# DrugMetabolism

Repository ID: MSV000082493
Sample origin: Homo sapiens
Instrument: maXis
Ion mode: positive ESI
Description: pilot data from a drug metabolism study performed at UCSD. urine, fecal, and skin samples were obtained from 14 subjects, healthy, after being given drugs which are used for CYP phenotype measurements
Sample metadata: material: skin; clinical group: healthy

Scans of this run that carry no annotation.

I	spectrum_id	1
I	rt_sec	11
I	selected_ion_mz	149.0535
#peak_mz, Intensity
86.986, 81
100.019, 50
104.999, 45
105.028, 167
110.005, 136
121.030, 88
128.014, 336
136.007, 67
146.024, 298
147.028, 62
149.056, 999
//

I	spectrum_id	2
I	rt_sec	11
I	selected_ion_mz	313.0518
#peak_mz, Intensity
113.129, 68
149.056, 999
158.909, 49
165.017, 58
171.095, 75
190.911, 49
190.939, 56
190.983, 51
192.911, 77
209.058, 65
212.986, 54
216.950, 54
221.115, 70
231.004, 61
231.927, 61
234.952, 86
234.976, 63
247.901, 186
249.054, 84
250.939, 112
252.971, 95
265.915, 186
267.017, 51
268.095, 63
269.949, 65
282.087, 61
287.010, 63
287.931, 65
289.019, 70
290.030, 56
290.939, 63
291.962, 70
296.127, 61
299.909, 65
300.943, 56
301.921, 54
//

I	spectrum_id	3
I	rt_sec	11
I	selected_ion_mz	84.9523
#peak_mz, Intensity
84.952, 999
//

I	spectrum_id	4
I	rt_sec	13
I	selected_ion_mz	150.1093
#peak_mz, Intensity
88.070, 12
106.082, 6
110.003, 27
114.085, 11
119.013, 7
128.015, 120
129.016, 7
132.098, 122
137.024, 25
146.027, 85
150.109, 999
//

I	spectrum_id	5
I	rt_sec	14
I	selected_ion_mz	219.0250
#peak_mz, Intensity
97.022, 12
98.967, 11
99.038, 14
123.041, 12
124.979, 12
127.031, 18
128.992, 16
140.021, 15
144.974, 20
147.012, 18
148.043, 13
152.020, 20
154.099, 14
155.025, 27
156.001, 35
159.011, 17
159.072, 22
165.020, 13
167.026, 17
170.992, 14
174.040, 18
177.010, 56
182.043, 18
184.098, 15
186.056, 16
190.002, 14
191.035, 153
193.997, 18
195.020, 17
200.044, 433
209.046, 155
212.040, 15
217.119, 14
219.024, 999
//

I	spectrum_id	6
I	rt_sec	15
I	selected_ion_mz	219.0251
#peak_mz, Intensity
76.036, 24
86.056, 46
95.064, 23
116.067, 28
126.027, 24
149.008, 34
152.019, 29
153.044, 26
155.030, 39
157.021, 35
158.076, 25
159.050, 38
161.027, 30
161.041, 34
166.103, 25
172.040, 33
174.071, 36
174.108, 32
176.031, 25
177.019, 24
179.034, 30
182.032, 24
187.038, 24
191.036, 88
192.045, 24
192.084, 36
198.062, 27
199.039, 29
199.057, 28
200.042, 359
200.081, 32
201.082, 82
209.050, 130
215.058, 24
217.044, 38
219.025, 999
//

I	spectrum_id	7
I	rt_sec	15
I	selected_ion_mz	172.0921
#peak_mz, Intensity
88.070, 28
93.014, 23
97.020, 22
99.040, 25
110.965, 18
114.045, 27
114.952, 23
115.042, 34
116.068, 149
119.013, 20
122.037, 22
128.030, 25
131.956, 26
134.987, 17
137.023, 36
141.152, 28
144.080, 23
148.010, 21
149.030, 88
151.035, 43
153.099, 25
154.048, 33
154.084, 20
155.015, 21
155.042, 40
158.007, 29
161.056, 33
162.032, 27
172.090, 999
//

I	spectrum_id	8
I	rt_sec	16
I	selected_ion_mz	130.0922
#peak_mz, Intensity
84.039, 354
84.074, 91
85.020, 21
85.041, 73
85.056, 30
86.056, 23
88.943, 19
111.039, 30
112.082, 677
112.962, 22
113.078, 45
114.085, 32
115.026, 27
116.981, 32
128.025, 34
130.091, 999
//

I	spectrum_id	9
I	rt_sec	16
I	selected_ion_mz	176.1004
#peak_mz, Intensity
81.063, 13
86.053, 19
102.049, 26
110.009, 14
113.066, 66
114.049, 30
115.078, 30
116.066, 68
118.023, 17
119.018, 20
119.035, 12
125.032, 15
128.017, 14
129.098, 13
130.095, 32
131.001, 13
133.093, 13
137.028, 28
143.028, 12
146.082, 11
147.031, 12
148.039, 22
153.020, 19
155.009, 13
155.024, 11
157.038, 25
158.044, 12
158.091, 51
158.127, 15
159.073, 999
160.075, 27
160.094, 19
163.020, 20
164.032, 43
170.034, 16
176.099, 182
//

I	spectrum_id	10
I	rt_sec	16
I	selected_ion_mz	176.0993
#peak_mz, Intensity
85.018, 22
86.008, 28
86.968, 33
87.036, 24
87.097, 23
112.054, 23
113.065, 93
116.046, 27
116.067, 125
116.101, 34
118.044, 24
125.012, 30
127.033, 31
128.023, 26
129.046, 22
130.092, 47
131.143, 32
140.031, 23
140.103, 37
141.065, 31
143.023, 24
147.048, 31
148.950, 35
150.986, 24
152.027, 25
154.941, 26
155.030, 31
156.035, 24
158.075, 46
158.120, 30
159.073, 999
160.077, 73
162.037, 33
163.026, 22
165.007, 48
176.101, 423
//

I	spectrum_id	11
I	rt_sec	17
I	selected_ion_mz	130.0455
#peak_mz, Intensity
83.035, 25
84.039, 427
84.069, 42
84.082, 27
85.023, 30
86.051, 31
87.038, 18
92.002, 24
98.968, 27
100.025, 32
101.014, 34
101.054, 26
108.036, 35
111.040, 31
112.082, 341
112.127, 25
114.054, 24
114.967, 22
130.045, 999
//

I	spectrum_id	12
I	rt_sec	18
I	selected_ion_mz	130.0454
#peak_mz, Intensity
84.039, 540
84.077, 40
85.042, 46
85.055, 42
85.872, 26
90.941, 33
108.010, 36
108.036, 24
112.082, 467
113.077, 40
113.088, 42
130.045, 999
//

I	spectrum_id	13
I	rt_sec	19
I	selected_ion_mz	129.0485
#peak_mz, Intensity
84.038, 617
84.074, 124
100.076, 43
111.040, 49
112.083, 995
123.038, 49
129.047, 999
//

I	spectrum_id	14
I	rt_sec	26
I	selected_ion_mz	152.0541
#peak_mz, Intensity
81.067, 80
89.053, 74
115.077, 65
125.019, 80
128.020, 80
129.013, 96
133.077, 49
135.023, 117
140.036, 77
152.053, 999
//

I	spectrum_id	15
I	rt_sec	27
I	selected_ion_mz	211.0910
#peak_mz, Intensity
87.038, 50
89.055, 54
101.017, 43
105.027, 418
106.035, 46
107.062, 46
112.084, 41
125.050, 60
126.049, 50
127.058, 50
147.024, 56
149.056, 999
149.088, 68
150.060, 122
151.097, 106
153.051, 37
155.055, 60
156.975, 48
162.004, 62
164.068, 60
165.055, 48
166.044, 68
167.063, 46
169.053, 41
171.019, 66
175.020, 48
176.967, 45
177.069, 45
184.971, 48
188.032, 50
190.047, 74
193.121, 50
194.039, 41
195.079, 37
195.121, 50
211.089, 134
//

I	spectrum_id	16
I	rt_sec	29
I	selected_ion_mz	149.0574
#peak_mz, Intensity
88.068, 32
103.034, 24
105.028, 101
111.017, 34
120.019, 27
140.110, 23
149.057, 999
//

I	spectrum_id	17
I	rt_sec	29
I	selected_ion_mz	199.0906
#peak_mz, Intensity
111.033, 174
112.083, 127
114.022, 95
116.984, 148
126.056, 264
139.034, 676
142.016, 180
152.058, 132
153.083, 90
155.034, 185
158.965, 111
176.970, 106
180.072, 137
180.105, 106
181.043, 132
181.078, 122
181.101, 137
182.999, 95
183.060, 132
191.022, 111
199.092, 999
//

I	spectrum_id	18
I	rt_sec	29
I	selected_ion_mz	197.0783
#peak_mz, Intensity
105.029, 204
109.056, 184
110.055, 224
119.045, 612
124.073, 204
139.028, 357
147.043, 173
151.034, 347
153.021, 184
154.032, 296
154.996, 387
163.057, 255
171.020, 275
172.944, 184
175.042, 224
176.009, 194
178.078, 204
185.066, 285
191.022, 245
197.078, 999
//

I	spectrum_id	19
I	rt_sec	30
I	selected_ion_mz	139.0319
#peak_mz, Intensity
104.026, 52
111.005, 56
113.064, 105
115.014, 62
118.025, 45
121.022, 41
128.029, 71
128.980, 47
139.033, 999
//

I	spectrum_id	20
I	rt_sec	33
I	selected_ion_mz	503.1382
#peak_mz, Intensity
157.082, 52
163.036, 52
177.016, 116
189.050, 91
193.026, 58
245.032, 66
249.045, 52
271.091, 61
274.935, 69
292.959, 55
296.985, 91
302.079, 80
303.038, 66
307.018, 61
310.985, 97
321.042, 69
325.091, 105
327.005, 52
327.079, 61
330.796, 72
337.007, 69
340.083, 52
341.091, 135
341.971, 55
352.232, 72
355.113, 77
383.968, 69
387.004, 121
387.055, 99
387.099, 108
403.968, 55
405.035, 55
408.993, 69
429.968, 58
456.215, 69
503.141, 999
//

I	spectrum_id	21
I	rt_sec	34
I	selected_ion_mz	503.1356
#peak_mz, Intensity
144.063, 37
161.019, 55
177.005, 42
185.031, 35
186.045, 41
189.120, 37
199.091, 41
203.052, 42
225.042, 48
226.073, 32
247.056, 30
266.155, 39
266.989, 30
273.966, 37
287.056, 35
287.981, 44
293.050, 65
299.111, 42
323.078, 30
325.019, 32
326.875, 57
327.080, 50
340.069, 34
341.086, 267
345.030, 46
345.066, 64
346.974, 48
359.116, 60
360.114, 44
382.982, 50
384.182, 32
385.276, 65
387.053, 37
393.066, 34
458.093, 35
503.142, 999
//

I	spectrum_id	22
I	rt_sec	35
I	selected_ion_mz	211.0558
#peak_mz, Intensity
76.017, 93
87.035, 119
89.054, 61
105.028, 582
109.056, 82
123.047, 70
126.052, 303
149.055, 999
150.046, 64
150.059, 96
151.083, 64
151.111, 50
153.051, 79
165.026, 67
175.146, 50
180.981, 111
184.085, 52
184.971, 137
186.965, 90
192.066, 61
193.932, 76
195.057, 119
207.022, 131
209.055, 61
211.055, 291
//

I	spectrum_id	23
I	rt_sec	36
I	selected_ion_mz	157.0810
#peak_mz, Intensity
79.041, 66
96.039, 55
97.061, 113
111.040, 66
115.070, 91
115.959, 91
125.022, 55
139.072, 172
144.967, 80
157.080, 999
//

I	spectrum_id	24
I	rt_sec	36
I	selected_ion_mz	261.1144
#peak_mz, Intensity
120.070, 47
129.046, 52
154.998, 56
155.066, 37
169.115, 60
181.049, 34
189.042, 99
195.958, 49
207.131, 39
208.030, 90
208.966, 54
209.086, 116
219.053, 54
230.089, 39
244.109, 41
245.039, 43
251.060, 56
261.111, 999
//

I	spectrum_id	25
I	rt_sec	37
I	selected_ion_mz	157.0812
#peak_mz, Intensity
97.058, 148
106.989, 71
111.040, 114
117.956, 65
124.996, 71
125.022, 74
129.089, 77
131.034, 48
131.970, 48
133.028, 85
133.977, 68
137.035, 68
139.068, 57
139.090, 88
146.957, 57
155.031, 54
157.080, 999
//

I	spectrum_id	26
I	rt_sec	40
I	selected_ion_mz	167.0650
#peak_mz, Intensity
84.038, 30
84.955, 36
103.048, 49
105.026, 65
107.044, 66
115.032, 24
120.076, 999
121.079, 142
121.099, 31
125.984, 28
126.001, 39
131.043, 80
132.055, 62
135.011, 34
143.990, 29
148.955, 20
149.055, 87
150.061, 24
159.017, 43
163.025, 48
167.066, 357
//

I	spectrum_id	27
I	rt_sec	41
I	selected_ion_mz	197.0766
#peak_mz, Intensity
98.979, 103
119.949, 56
124.987, 74
135.039, 68
136.942, 65
141.048, 74
154.038, 91
162.933, 56
172.974, 59
176.973, 53
190.943, 53
197.078, 999
//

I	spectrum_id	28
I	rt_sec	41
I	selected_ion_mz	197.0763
#peak_mz, Intensity
107.067, 59
118.978, 74
136.064, 61
137.059, 83
138.919, 59
158.005, 46
164.073, 63
168.073, 39
174.970, 57
176.006, 57
186.032, 55
190.954, 48
197.078, 999
//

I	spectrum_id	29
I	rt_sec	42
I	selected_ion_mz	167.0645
#peak_mz, Intensity
84.957, 79
85.059, 52
99.035, 46
105.031, 194
107.073, 46
111.035, 42
111.095, 44
120.075, 383
125.967, 54
125.982, 50
126.970, 50
139.064, 40
143.963, 37
146.016, 44
147.036, 50
150.016, 58
162.004, 65
163.026, 48
167.065, 999
//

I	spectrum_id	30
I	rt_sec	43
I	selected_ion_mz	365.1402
#peak_mz, Intensity
128.982, 51
145.084, 59
163.096, 64
171.069, 45
184.065, 37
189.005, 39
195.077, 35
221.075, 37
233.076, 60
239.944, 35
240.986, 59
249.083, 80
255.060, 41
265.977, 43
296.870, 47
344.890, 43
347.107, 39
365.136, 999
//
